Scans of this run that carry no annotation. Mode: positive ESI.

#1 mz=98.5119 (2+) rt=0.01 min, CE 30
Intense: [81.0701,87.0041]
Moderate: [55.0548,56.9428,57.9355,72.9377,79.0545,88.0043,90.9476,97.0095,113.9637,131.9744]
Faint: [53.0392,57.0342,62.9776,70.0656,71.0497,71.2163,96.0093,98.5114,115.9641,116.9948,163.9107]

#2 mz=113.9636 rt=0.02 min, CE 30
Intense: [55.0415,57.9781,66.0153,82.0701,82.8794]

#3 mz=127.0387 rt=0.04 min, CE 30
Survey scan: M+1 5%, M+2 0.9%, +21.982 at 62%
Intense: [72.0304,97.4247,118.8600]

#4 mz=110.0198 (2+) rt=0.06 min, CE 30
Intense: [54.0046,56.8222,58.5535,62.7456,67.1401,101.8786]

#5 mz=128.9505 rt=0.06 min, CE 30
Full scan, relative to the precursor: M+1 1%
Intense: [50.0741,59.7501,65.8924,70.5913,84.3304,87.4624]

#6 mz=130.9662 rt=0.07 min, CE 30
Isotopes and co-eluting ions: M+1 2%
Intense: [54.1413,58.2955,65.3137,70.7539,106.5076]

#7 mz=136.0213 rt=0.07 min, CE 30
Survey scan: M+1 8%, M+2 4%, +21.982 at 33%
Intense: [51.4911,56.8850,62.4740,65.4036,68.9961,69.5564,70.2708,72.7479,79.8416,97.4256,136.0211]
Moderate: [51.8438]

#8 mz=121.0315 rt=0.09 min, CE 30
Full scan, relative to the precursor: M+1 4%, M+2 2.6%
Intense: [55.5224,58.7624,69.2944,70.5946,72.1203]

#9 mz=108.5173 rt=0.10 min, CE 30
Intense: [57.5942,58.6297,61.3064,70.5984]

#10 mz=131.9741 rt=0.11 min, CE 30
Intense: [60.3043,61.0716,65.0525,70.8251,85.5011,96.5480,96.8429,102.6961,109.7085,118.5389,128.8520]

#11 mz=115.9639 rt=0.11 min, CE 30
Intense: [52.8009,56.4642,60.0086,60.5038,67.8121,69.9834,70.1854,97.4267]

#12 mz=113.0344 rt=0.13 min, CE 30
Intense: [51.5181,52.6802,55.4553,69.9999,78.1293,85.8418,87.2971]

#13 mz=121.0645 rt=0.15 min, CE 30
Intense: [55.8371,81.3680,81.8920]

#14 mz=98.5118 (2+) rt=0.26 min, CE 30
Intense: [81.0701,87.0042]
Moderate: [55.0550,56.9429,57.9354,70.0656,72.9377,79.0546,88.0044,90.9477,97.0094,98.5120,113.9638,131.9746]
Faint: [52.3946,53.0392,55.0944,66.4918,67.4099,70.0117,71.0497,96.0095,100.1609,106.0154,115.9636,116.9724]

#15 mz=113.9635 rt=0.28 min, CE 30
Intense: [53.8102,54.8963,70.0765,74.9478]

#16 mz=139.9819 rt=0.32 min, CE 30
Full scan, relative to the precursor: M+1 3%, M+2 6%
Intense: [116.9658,139.9821]
Moderate: [56.4485,62.5212,63.8762,78.6899,90.5646]

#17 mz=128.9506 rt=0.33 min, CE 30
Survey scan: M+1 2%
Intense: [55.2260,69.6164,69.6197]

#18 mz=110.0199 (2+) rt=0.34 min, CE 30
Intense: [51.7046,70.9610,74.0052,74.4073,192.5657,195.3895]

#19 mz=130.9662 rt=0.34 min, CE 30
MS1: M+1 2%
Intense: [51.5406,56.5585,57.3286,70.8840,71.1126]

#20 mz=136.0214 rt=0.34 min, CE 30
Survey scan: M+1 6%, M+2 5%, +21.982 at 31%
Intense: [56.4626,69.4477,77.1602,99.3466,121.0018]

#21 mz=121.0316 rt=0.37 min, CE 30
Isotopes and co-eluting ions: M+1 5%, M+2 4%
Intense: [60.6863,65.0659,70.4652,91.3192]

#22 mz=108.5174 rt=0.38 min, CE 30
Intense: [58.2579,61.2650,97.4240,100.0277]

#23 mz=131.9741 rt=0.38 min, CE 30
Intense: [50.8108,66.5958,70.5953,72.9377,77.3461,120.4718]

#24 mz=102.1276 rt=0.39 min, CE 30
Intense: [60.0942,64.5196,67.5043,69.8057,71.4155,73.4804,84.4120,97.4255]

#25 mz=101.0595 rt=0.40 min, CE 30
Intense: [64.9120,70.0667,76.9278,76.9454,85.8705,86.0601,89.8988,91.1063]

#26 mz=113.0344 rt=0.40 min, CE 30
Intense: [68.6677,68.6711,97.4253]
Moderate: [51.1785,52.5766,66.9958,74.9061]

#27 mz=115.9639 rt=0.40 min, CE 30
Intense: [68.6705,111.4608]

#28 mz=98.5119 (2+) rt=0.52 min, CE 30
Intense: [57.9355,81.0701]
Moderate: [55.0548,55.9350,56.9429,70.0118,70.0656,71.0497,72.9376,79.0544,87.0042,88.0044,90.9476,97.0094,113.9634,115.9639,131.9741]
Faint: [50.8099,53.0392,57.0340,57.9329,59.9597,70.4145,90.2159,106.0809,116.9654,116.9726]

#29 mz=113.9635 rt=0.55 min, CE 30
Intense: [69.8239,97.4241,105.6438,108.1377]

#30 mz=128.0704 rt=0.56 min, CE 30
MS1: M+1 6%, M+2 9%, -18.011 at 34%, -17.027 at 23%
Intense: [50.2075,70.5954,94.1491]

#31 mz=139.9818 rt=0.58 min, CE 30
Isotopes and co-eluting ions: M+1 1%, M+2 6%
Intense: [116.9660,139.9820]
Moderate: [55.5446,66.0208,66.7602,70.4644,70.5685,84.4100,98.2391,110.8044,118.1884]

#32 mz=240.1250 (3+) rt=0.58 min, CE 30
Intense: [81.0338,84.0809,110.0598,110.0714]
Moderate: [69.0082,70.0656,73.0290,82.0652,85.0286,89.0599,97.0284,99.0440,127.0386,128.0707,129.1022,136.4183,148.5896,150.0786,162.4221,168.0974,178.4281,203.1155,219.1252,236.1213,247.1193,251.1261,260.1313,269.1370]
Faint: [69.0341,97.4241,109.0283,111.0441,111.0746,130.0862,205.6065,255.1343]

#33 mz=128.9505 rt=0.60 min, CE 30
Intense: [70.4130,81.4737,84.1044,87.8055,88.1219,97.4249]

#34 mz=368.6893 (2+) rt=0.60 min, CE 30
Intense: [81.0337,84.0810,110.0714,299.6529,308.6582,314.6591,323.6642,332.6700,341.6738,350.6796,359.6839]
Moderate: [82.0655,85.0286,110.0600,111.0439,128.0706,219.1239,225.1238,236.1215,247.1189,251.1263,255.1329,260.1326,269.1380,284.6479,300.1538,309.1616,315.1600,317.6642,326.6688,333.1704,342.1747,351.1814,360.1856,368.6895,392.1922]

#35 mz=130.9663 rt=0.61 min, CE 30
Intense: [58.7105,69.7691,76.3491,92.4098]
Moderate: [53.5018,64.6802,80.8373,99.2422,120.6833]

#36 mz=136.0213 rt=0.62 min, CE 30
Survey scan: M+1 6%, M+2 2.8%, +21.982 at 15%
Intense: [67.6351,97.4249,109.0990,112.6045,117.1475,136.0213]

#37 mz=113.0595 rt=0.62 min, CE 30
Intense: [65.0841,69.5572,70.1336,83.7502,84.9712,97.4277]
Moderate: [107.2808]

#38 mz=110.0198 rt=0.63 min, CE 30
Intense: [57.3717,57.3897,59.2430,63.7341,69.4386,69.4418,70.5584,72.1883,97.4237]

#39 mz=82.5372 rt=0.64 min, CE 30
Intense: [71.0296]
Moderate: [80.0347]
Faint: [62.0243,72.0283,81.0332]

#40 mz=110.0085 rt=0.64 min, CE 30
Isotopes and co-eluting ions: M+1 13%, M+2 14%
Intense: [50.0339,50.7640,79.8677,86.4723,91.6929,99.2460]

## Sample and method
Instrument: Thermo Scientific Q Exactive Plus
Accession: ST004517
